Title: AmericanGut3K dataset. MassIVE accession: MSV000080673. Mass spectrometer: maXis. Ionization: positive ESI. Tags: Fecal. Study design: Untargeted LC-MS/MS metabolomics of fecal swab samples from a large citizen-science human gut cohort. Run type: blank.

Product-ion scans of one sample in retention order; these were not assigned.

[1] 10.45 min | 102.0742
101.0703 999
102.0730 206
102.1279 146

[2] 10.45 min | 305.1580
91.0563 77
162.9399 45
170.0271 50
212.2271 93
239.0292 45
247.1707 68
257.9911 63
303.1380 183
305.1582 999

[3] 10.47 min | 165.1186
83.0613 54
98.0727 48
122.0936 43
124.0860 999
147.0946 53
148.0828 131
149.0801 43

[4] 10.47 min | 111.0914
98.0124 96
111.0904 999

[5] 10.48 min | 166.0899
83.0592 123
124.0868 999
125.0624 54
125.0852 129
148.0864 65

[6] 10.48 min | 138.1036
80.0521 96
138.1030 999

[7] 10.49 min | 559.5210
153.0527 54
190.9014 59
215.1634 65
221.9992 41
254.1426 75
278.0525 80
391.0355 44
479.9939 65
491.3575 67
515.3252 217
554.9285 46
556.4600 57
556.5278 72
557.3658 121
557.4158 114
557.4684 75
557.5413 85
559.5196 999

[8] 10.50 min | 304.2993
91.0569 347
147.0145 101
152.0171 93
158.9635 123
168.0374 89
170.0362 112
190.0221 183
217.1247 168
235.0238 93
258.0009 78
258.9688 127
261.1628 78
263.1009 86
283.0362 119
288.2773 171
302.1271 134
302.1937 86
304.3033 999
